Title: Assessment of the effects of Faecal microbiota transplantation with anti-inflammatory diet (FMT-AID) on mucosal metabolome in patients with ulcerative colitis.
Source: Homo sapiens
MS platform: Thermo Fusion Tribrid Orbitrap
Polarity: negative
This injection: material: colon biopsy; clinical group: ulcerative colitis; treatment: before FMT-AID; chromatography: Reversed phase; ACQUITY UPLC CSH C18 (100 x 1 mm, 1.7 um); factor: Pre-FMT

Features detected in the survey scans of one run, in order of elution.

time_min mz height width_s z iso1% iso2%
0.58 213.0857 1.1e5 7 - - -
0.61 128.9594 6.1e6 7 - - -
0.61 130.9575 4.7e5 7 - - -
0.64 225.0616 6.4e6 7 1 8 -
0.64 154.0621 2.5e6 5 1 6 -
0.64 173.1043 1.6e6 5 - - -
0.64 284.0988 1.1e6 5 - - -
0.64 267.0073 3.3e5 11 - - -
0.67 145.0618 6.6e6 7 1 11 -
0.67 140.0117 4.1e6 9 1 2 -
0.67 118.0508 3.6e6 7 - - -
0.67 249.0219 2.7e6 7 - - -
0.67 131.0461 1.6e6 7 - - -
0.67 228.0643 1.6e6 7 1 6 -
0.67 307.0736 8.4e5 5 - - -
0.67 239.0166 5.8e5 7 - - -
0.67 298.1145 5.4e5 5 - - -
0.67 168.0430 4.7e5 7 - - -
0.67 325.1254 4.6e5 5 - - -
0.67 281.0310 3.9e5 7 - - -
0.67 74.0246 3.6e5 7 - - -
0.67 79.9572 3.2e5 9 - - -
0.67 114.0195 3.0e5 9 - - -
0.67 127.0512 2.7e5 5 - - -
0.67 323.0779 2.7e5 5 - - -
0.67 125.0066 2.7e5 7 - - -
0.67 124.0099 2.3e5 7 - - -
0.67 214.0485 1.3e5 7 - - -
0.70 146.0458 9.4e7 7 1 6 1
0.70 132.0301 3.8e7 5 1 4 1
0.70 124.0072 2.4e7 7 1 3 6
0.70 218.0312 1.5e7 5 1 11 30
0.70 219.0276 1.3e7 5 - - -
0.70 262.0382 1.1e7 5 - - -
0.70 263.0346 7.8e6 5 - - -
0.70 217.0348 7.6e6 5 1 4 22
0.70 261.0418 6.9e6 5 - - -
0.70 128.0352 5.3e6 7 1 5 -
0.70 221.0260 4.8e6 5 - - -
0.70 105.0170 4.2e6 7 1 3 13
0.70 177.0190 3.1e6 5 - - -
0.70 306.0452 3.1e6 5 - - -
0.70 293.0666 2.8e6 5 - - -
0.70 102.0559 2.5e6 5 - - -
0.70 175.0205 2.5e6 5 - - -
0.70 174.0241 2.4e6 7 - - -
0.70 260.0455 2.3e6 5 - - -
0.70 176.0226 2.3e6 5 - - -
0.70 305.0488 2.2e6 5 - - -
0.70 104.0207 1.9e6 7 - - -
0.70 307.0416 1.7e6 5 - - -
0.70 336.0772 1.5e6 5 - - -
0.70 179.0560 1.3e6 11 1 6 -
0.70 232.0613 1.2e6 7 - - -
0.70 88.0402 1.2e6 7 - - -
0.70 380.0841 8.9e5 5 - - -
0.70 304.0525 8.2e5 5 - - -
0.70 150.0261 8.0e5 5 - - -
0.70 173.0276 7.9e5 7 - - -
0.70 202.0788 7.6e5 9 1 14 -
0.70 381.0806 6.5e5 5 - - -
0.70 115.0035 6.5e5 7 - - -
0.70 175.0263 6.0e5 5 - - -
0.70 248.0247 5.7e5 5 - - -
0.70 144.0473 5.7e5 9 - - -
0.70 249.0587 5.4e5 5 - - -
0.70 259.0600 5.3e5 5 - - -
0.70 335.0808 5.1e5 5 - - -
0.70 304.0709 4.8e5 7 - - -
0.70 319.0626 4.6e5 5 - - -
0.70 318.0659 4.3e5 7 - - -
0.70 192.0347 4.0e5 5 - - -
0.70 131.0135 3.6e5 5 - - -
0.70 320.0753 3.5e5 7 - - -
0.70 147.0427 3.4e5 5 - - -
0.70 203.0156 3.3e5 11 - - -
0.70 362.0733 2.8e5 5 - - -
0.70 130.0171 2.8e5 5 - - -
0.70 189.0191 2.5e5 5 - - -
0.70 149.0240 2.5e5 11 - - -
0.70 299.1031 2.4e5 5 - - -
0.70 161.0447 1.9e5 11 - - -
0.70 188.0227 1.9e5 5 - - -
0.70 119.0348 1.6e5 11 - - -
0.70 113.0243 1.5e5 9 - - -
0.70 407.0772 1.5e5 5 - - -
0.70 191.0382 1.3e5 5 - - -
0.70 71.0136 1.3e5 9 - - -
0.70 101.0050 1.2e5 5 - - -
0.70 143.0350 1.2e5 9 - - -
0.70 423.0927 1.1e5 11 - - -
0.73 96.9694 4.4e6 5 - - -
0.73 140.9765 1.2e6 9 - - -
0.73 285.0190 1.0e6 7 - - -
0.73 205.0513 1.0e6 9 - - -
0.73 174.0883 8.9e5 7 - - -
0.73 166.9729 8.9e5 5 - - -
0.73 221.9843 8.1e5 7 - - -
0.73 384.0372 7.4e5 7 - - -
0.73 160.9354 6.3e5 9 - - -
0.73 124.9815 4.2e5 7 - - -
0.73 237.9888 3.4e5 7 - - -
0.73 289.1155 3.3e5 7 - - -
0.73 139.9801 2.7e5 7 - - -
0.73 248.0619 2.7e5 7 - - -
0.73 131.0825 2.5e5 11 - - -
0.73 272.0654 2.4e5 9 - - -
0.73 101.0243 2.3e5 16 - - -
0.73 284.0226 2.2e5 5 - - -
0.73 280.0358 1.9e5 7 - - -
0.73 122.9659 1.7e5 7 - - -
0.73 243.0389 1.5e5 7 - - -
0.73 159.9390 1.4e5 9 - - -
0.73 361.0766 1.4e5 7 - - -
0.73 400.0417 1.2e5 7 - - -
0.73 145.0314 1.1e5 7 - - -
0.76 215.0328 4.4e6 7 - - -
0.76 217.0300 1.4e6 7 1 19 -
0.76 140.9938 1.4e6 7 1 16 32
0.76 244.0229 1.4e6 7 - - -
0.76 195.0510 6.4e5 7 - - -
0.76 204.0543 6.3e5 5 - - -
0.76 139.9974 6.0e5 7 - - -
0.76 277.0331 5.7e5 9 - - -
0.76 217.0163 5.3e5 7 - - -
0.76 165.0404 5.3e5 12 - - -
0.76 230.0072 3.6e5 7 - - -
0.76 245.0436 3.1e5 11 - - -
0.76 323.0407 2.4e5 7 - - -
0.76 111.0086 2.2e5 16 - - -
0.76 161.0260 1.7e5 9 - - -
0.76 193.0354 1.5e5 12 - - -
0.76 322.0443 1.5e5 7 - - -
0.76 392.0601 1.4e5 7 - - -
0.76 247.0573 1.3e5 5 - - -
0.76 163.0182 1.2e5 7 - - -
0.76 85.0293 1.2e5 16 - - -
0.76 175.0419 1.1e5 5 - - -
0.79 80.9746 2.7e6 9 - - -
0.79 147.0298 2.7e6 16 1 5 -
0.79 129.0192 1.7e6 16 1 5 -
0.79 135.0297 1.2e6 7 - - -
0.79 377.0857 1.2e6 7 1 13 29
0.79 256.0595 1.2e6 7 1 8 33
0.79 439.0859 6.8e5 7 1 13 -
0.79 203.0674 4.7e5 7 - - -
0.79 260.0889 4.0e5 7 - - -
0.79 185.0222 3.6e5 7 - - -
0.79 445.0532 3.2e5 7 - - -
0.79 253.0502 3.0e5 18 - - -
0.79 267.0723 3.0e5 12 - - -
0.79 387.1145 2.7e5 7 - - -
0.79 364.9853 2.3e5 7 - - -
0.79 233.0780 2.3e5 7 - - -
0.79 406.0765 2.1e5 19 - - -
0.79 301.0444 1.6e5 5 - - -
0.82 197.8081 1.1e7 7 1 2 49
0.82 195.8111 8.8e6 7 - - -
0.82 91.0035 3.3e6 28 - - -
0.82 201.8020 1.1e6 7 - - -
0.82 199.0378 9.7e5 12 1 5 24
0.82 134.8945 6.2e5 7 - - -
0.82 160.8420 6.1e5 7 - - -
0.82 162.8390 5.6e5 7 - - -
0.82 308.0989 5.2e5 18 - - -
0.82 193.8157 5.0e5 7 - - -
0.82 368.0592 4.0e5 7 - - -
0.82 318.0597 2.9e5 9 - - -
0.82 333.0594 2.6e5 21 - - -
0.82 163.0247 1.9e5 12 - - -
0.82 164.8361 1.8e5 7 - - -
0.82 209.0667 1.6e5 9 - - -
0.82 99.0086 1.1e5 16 - - -
0.82 261.0201 1.1e5 9 - - -
0.85 191.0198 3.5e6 18 1 7 1
0.85 209.0303 1.8e6 18 1 6 -
0.85 173.0400 1.5e6 5 1 5 -
0.85 181.0718 9.3e5 9 - - -
0.85 539.1387 6.3e5 5 1 18 26
0.85 601.1393 5.7e5 7 1 22 -
0.85 142.9750 5.3e5 21 - - -
0.85 132.0125 3.5e5 9 - - -
0.85 523.0579 3.4e5 5 - - -
0.85 274.1047 2.9e5 7 - - -
0.85 401.0574 2.6e5 11 1 13 -
0.85 172.0463 2.6e5 5 - - -
0.85 419.0681 2.2e5 11 1 13 -
0.85 105.0192 1.8e5 9 - - -
0.85 549.1678 1.7e5 5 - - -
0.85 763.1927 1.6e5 9 1 27 -
0.85 699.1166 1.4e5 5 - - -
0.85 426.0845 1.3e5 5 - - -
0.85 685.1113 1.2e5 5 - - -
0.85 353.0906 1.1e5 12 - - -
0.88 273.0019 2.4e5 9 - - -
0.88 409.0433 2.3e5 11 1 14 -
0.88 291.0125 2.2e5 12 - - -
0.88 413.0332 2.0e5 12 1 14 9
0.88 383.0469 1.4e5 11 - - -
0.91 96.9695 7.2e6 12 - - -
